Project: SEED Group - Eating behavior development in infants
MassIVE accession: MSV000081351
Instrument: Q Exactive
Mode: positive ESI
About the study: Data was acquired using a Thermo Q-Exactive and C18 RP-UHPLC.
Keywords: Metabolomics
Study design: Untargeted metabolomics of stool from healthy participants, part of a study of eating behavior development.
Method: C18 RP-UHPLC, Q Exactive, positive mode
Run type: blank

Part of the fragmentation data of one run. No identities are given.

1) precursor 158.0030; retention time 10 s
|Peak m/z|Rel. Int.|
|---:|---:|
|55.9349|0.078|
|78.9972|0.107|
|97.0077|0.401|
|106.9920|0.498|
|125.0026|1.000|
|128.9508|0.090|
|135.9454|0.045|
|146.9614|0.044|
|153.9560|0.026|

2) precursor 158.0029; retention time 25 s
|Peak m/z|Rel. Int.|
|---:|---:|
|55.9349|0.063|
|78.9972|0.098|
|97.0077|0.416|
|106.9920|0.465|
|125.0026|1.000|
|128.9507|0.070|
|135.9454|0.034|
|146.9614|0.042|
|153.9560|0.022|

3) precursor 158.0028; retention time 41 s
|Peak m/z|Rel. Int.|
|---:|---:|
|55.9348|0.052|
|78.9971|0.089|
|97.0076|0.417|
|106.9919|0.448|
|125.0025|1.000|
|128.9506|0.067|
|135.9453|0.033|
|146.9612|0.042|

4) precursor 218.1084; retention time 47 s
|Peak m/z|Rel. Int.|
|---:|---:|
|56.9652|0.053|
|70.0654|0.044|
|72.0810|0.053|
|84.9598|0.391|
|88.9524|0.025|
|102.9701|0.071|
|120.9806|0.026|
|131.0015|0.041|
|149.0116|0.076|
|162.9209|0.024|
|172.0756|0.024|
|172.9519|0.069|
|176.9324|0.021|
|177.0069|0.043|
|180.9312|0.078|
|182.9358|0.155|
|191.0225|0.025|
|191.9412|0.457|
|192.9408|0.061|
|194.9434|0.447|
|195.9435|0.025|
|199.9971|0.055|
|200.1281|1.000|
|200.1649|0.057|
|200.9258|0.124|
|200.9464|0.215|
|201.1317|0.044|
|201.9453|0.058|
|205.9390|0.026|
|208.9265|0.047|
|212.9391|0.041|
|214.9444|0.022|
|218.1084|0.615|

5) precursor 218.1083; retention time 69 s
|Peak m/z|Rel. Int.|
|---:|---:|
|56.9653|0.074|
|72.0809|0.029|
|84.0808|0.024|
|84.9597|0.457|
|88.9526|0.049|
|95.0491|0.047|
|102.9704|0.089|
|120.9805|0.026|
|128.1068|0.029|
|131.0013|0.030|
|149.0122|0.069|
|162.9204|0.062|
|172.9524|0.063|
|173.0119|0.050|
|176.0707|0.025|
|177.0071|0.026|
|180.9312|0.101|
|182.9358|0.165|
|190.0863|0.025|
|191.0234|0.024|
|191.9412|0.519|
|192.9400|0.073|
|194.9435|0.525|
|198.9427|0.026|
|199.9966|0.071|
|200.1279|1.000|
|200.1645|0.063|
|200.9262|0.131|
|200.9466|0.310|
|201.1318|0.060|
|201.9453|0.076|
|203.9337|0.047|
|205.9381|0.046|
|208.9265|0.054|
|208.9548|0.023|
|218.1083|0.632|

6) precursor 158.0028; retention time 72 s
|Peak m/z|Rel. Int.|
|---:|---:|
|55.9348|0.051|
|78.9971|0.098|
|84.9598|0.020|
|97.0076|0.411|
|106.9919|0.473|
|112.1120|0.020|
|125.0024|1.000|
|128.9506|0.052|
|135.9453|0.025|
|146.9612|0.034|

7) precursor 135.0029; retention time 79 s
|Peak m/z|Rel. Int.|
|---:|---:|
|56.9653|0.206|
|84.9598|1.000|
|88.0175|0.022|
|90.0150|0.030|
|92.9497|0.038|
|97.0077|0.097|
|97.0228|0.073|
|97.9915|0.023|
|102.0149|0.037|
|102.9702|0.215|
|111.0203|0.109|
|113.9637|0.032|
|115.0065|0.025|
|116.0705|0.023|
|120.0256|0.036|
|120.9808|0.098|
|125.0024|0.037|
|125.9863|0.036|
|128.0193|0.037|
|133.0172|0.042|

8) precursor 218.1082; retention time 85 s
|Peak m/z|Rel. Int.|
|---:|---:|
|56.9653|0.043|
|72.0811|0.054|
|84.0808|0.025|
|84.9597|0.401|
|88.9528|0.049|
|102.9699|0.093|
|120.9809|0.024|
|128.1071|0.022|
|131.0012|0.020|
|149.0122|0.055|
|162.9205|0.026|
|172.9521|0.066|
|173.1284|0.025|
|176.9330|0.021|
|177.0069|0.022|
|180.9315|0.089|
|182.9359|0.134|
|190.0865|0.021|
|191.9413|0.321|
|192.9394|0.088|
|194.9435|0.434|
|195.9435|0.047|
|199.9966|0.066|
|200.1280|1.000|
|200.1654|0.050|
|200.9260|0.115|
|200.9465|0.321|
|201.1320|0.042|
|201.9457|0.066|
|205.9397|0.077|
|208.9271|0.045|
|218.1082|0.588|

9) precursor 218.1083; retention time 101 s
|Peak m/z|Rel. Int.|
|---:|---:|
|56.9653|0.067|
|72.0810|0.058|
|81.0335|0.026|
|84.0809|0.024|
|84.9597|0.447|
|88.9526|0.077|
|95.0490|0.025|
|102.9706|0.104|
|131.0014|0.025|
|149.0120|0.074|
|154.9422|0.025|
|162.9206|0.064|
|172.1331|0.024|
|172.9521|0.052|
|176.9330|0.031|
|177.0071|0.056|
|180.9316|0.115|
|182.9360|0.176|
|183.9347|0.023|
|190.0863|0.029|
|191.9413|0.520|
|192.9402|0.115|
|194.9433|0.448|
|195.9434|0.051|
|198.9417|0.027|
|199.9959|0.087|
|200.1280|1.000|
|200.1645|0.027|
|200.9259|0.133|
|200.9465|0.296|
|201.0080|0.027|
|201.1310|0.065|
|201.9460|0.064|
|203.9336|0.048|
|208.9259|0.077|
|218.1082|0.626|

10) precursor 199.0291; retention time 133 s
|Peak m/z|Rel. Int.|
|---:|---:|
|74.0967|0.071|
|78.9973|0.036|
|84.9597|0.043|
|86.0965|0.022|
|97.0076|0.162|
|100.0756|0.021|
|106.9919|0.438|
|125.0025|1.000|
|128.9508|0.023|
|146.9612|0.029|
|153.1025|0.020|
|158.0029|0.443|
|170.1176|0.024|
|174.9850|0.168|
|176.0131|0.276|
|176.9804|0.020|
|181.0972|0.023|

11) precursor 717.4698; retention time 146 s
|Peak m/z|Rel. Int.|
|---:|---:|
|57.0704|0.068|
|69.0703|0.031|
|71.0858|0.036|
|81.0701|0.063|
|85.1012|0.027|
|89.0598|0.029|
|95.0860|0.024|
|123.1166|0.028|
|176.9931|0.023|
|184.0740|0.021|
|195.0029|1.000|
|199.1691|0.080|
|282.2801|0.167|
|283.2832|0.055|
|306.2782|0.446|
|307.2820|0.139|

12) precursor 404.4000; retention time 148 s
|Peak m/z|Rel. Int.|
|---:|---:|
|72.0810|0.235|
|333.3261|1.000|
|334.3282|0.080|
|404.4001|0.548|
